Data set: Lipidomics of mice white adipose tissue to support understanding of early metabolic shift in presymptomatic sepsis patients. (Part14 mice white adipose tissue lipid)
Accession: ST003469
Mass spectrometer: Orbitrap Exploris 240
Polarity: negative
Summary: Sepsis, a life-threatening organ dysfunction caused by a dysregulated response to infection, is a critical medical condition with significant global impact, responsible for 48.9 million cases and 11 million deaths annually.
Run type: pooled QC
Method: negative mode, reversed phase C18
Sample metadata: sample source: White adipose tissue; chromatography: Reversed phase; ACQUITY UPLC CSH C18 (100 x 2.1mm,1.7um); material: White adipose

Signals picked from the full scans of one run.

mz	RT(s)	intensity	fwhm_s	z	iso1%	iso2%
206.973	58	3.7e6	9	1	4	2
562.012	60	3.8e6	5	1	45	27
489.014	61	4.5e6	3	1	32	21
313.078	61	1.1e7	4	1	21	11
681.076	61	5.2e6	3	-	-	-
682.074	61	3.8e6	3	1	36	-
756.072	63	4.0e6	2	1	66	45
533.997	63	4.4e6	3	1	36	20
523.969	63	4.2e6	3	1	37	52
505.045	64	2.3e7	4	1	33	20
832.071	64	2.0e7	3	1	76	63
803.116	64	4.5e6	3	1	73	60
389.076	64	1.0e8	3	1	33	18
435.082	64	5.5e7	3	1	34	19
831.093	64	1.0e7	3	-	-	-
202.079	64	5.4e6	5	1	15	-
373.045	65	7.6e6	5	1	27	15
828.113	66	2.0e7	5	1	82	-
503.066	66	3.6e7	6	1	37	19
532.019	66	2.6e7	6	1	40	23
521.991	68	1.6e7	6	1	40	51
206.973	79	4.2e6	16	-	-	-
533.058	81	1.4e7	4	1	40	26
562.012	81	9.2e6	4	1	47	27
980.108	81	6.1e6	3	1	83	78
551.983	81	6.0e6	4	1	46	62
540.330	81	4.0e6	4	1	28	8
463.095	81	3.7e6	3	-	-	-
532.019	82	7.8e6	5	1	38	22
503.066	83	1.1e7	5	1	40	24
521.991	83	6.0e6	6	1	39	56
563.033	83	9.8e6	3	1	41	29
591.986	83	8.1e6	3	1	42	28
581.957	83	7.1e6	3	1	37	57
447.064	85	8.5e6	3	1	41	26
297.047	85	7.6e6	7	-	-	-
225.008	85	6.9e6	4	-	-	-
608.039	85	5.2e6	9	-	-	-
577.085	85	3.8e7	8	1	43	-
606.038	85	1.8e7	9	-	-	-
373.045	86	8.1e7	3	1	29	16
223.028	86	5.8e7	4	-	-	-
239.060	86	5.4e7	4	-	-	-
976.150	86	2.0e7	6	1	87	94
463.095	86	1.7e7	3	1	44	30
509.100	86	9.4e6	3	1	44	25
240.059	86	7.3e6	4	1	9	10
224.027	86	7.2e6	4	1	9	9
579.063	86	6.2e6	5	1	44	30
241.056	86	5.8e6	4	-	-	-
202.079	86	5.5e6	5	1	12	-
225.025	86	5.3e6	4	-	-	-
993.202	86	4.6e6	6	1	80	70
561.041	86	4.2e6	5	1	49	-
706.971	87	4.2e6	6	1	47	47
596.009	89	1.3e7	10	1	48	54
579.085	89	9.5e6	8	1	32	10
607.039	89	8.3e6	9	-	-	-
655.061	95	4.7e6	4	1	50	34
683.057	102	5.0e6	4	1	54	38
567.088	102	4.8e6	4	1	50	33
636.031	105	4.9e6	4	1	42	31
606.038	107	6.0e6	10	1	47	29
596.009	107	5.3e6	9	1	44	59
473.073	109	7.3e6	5	1	32	17
502.027	109	5.4e6	5	1	31	16
607.077	110	4.9e6	5	1	53	36
447.064	112	6.6e6	3	1	38	22
299.026	113	4.3e6	3	-	-	-
206.973	116	4.3e6	28	1	5	-
651.103	119	2.9e7	11	1	52	36
299.026	120	5.5e6	3	-	-	-
371.066	120	3.6e6	4	1	31	22
239.060	121	1.8e8	5	-	-	-
223.028	121	1.1e8	5	-	-	-
313.078	121	7.9e7	5	1	22	15
581.140	121	3.3e7	5	1	51	36
240.059	121	2.4e7	5	1	9	7
241.056	121	1.8e7	5	-	-	-
224.027	121	1.4e7	5	1	8	6
1124.187	121	1.4e7	8	1	94	98
225.025	121	1.2e7	5	-	-	-
297.047	121	1.1e7	5	-	-	-
202.079	121	5.5e6	6	1	10	-
635.059	121	4.8e6	5	1	51	-
1141.239	121	4.1e6	6	1	102	93
1162.162	121	3.8e6	8	1	78	46
523.062	124	1.1e7	4	1	45	30
680.057	125	1.1e7	12	1	52	36
670.028	126	8.7e6	11	1	56	65
671.099	130	4.9e6	3	1	63	49
523.061	130	3.6e6	4	1	46	33
371.066	130	8.2e6	6	1	31	18
595.101	130	6.9e6	5	1	57	35
507.121	131	7.7e6	9	-	-	-
667.533	132	2.0e7	3	1	40	9
666.536	132	4.8e6	3	-	-	-
445.238	132	4.1e6	5	1	26	4
567.088	134	1.7e8	4	1	50	36
521.082	134	4.8e7	4	1	46	30
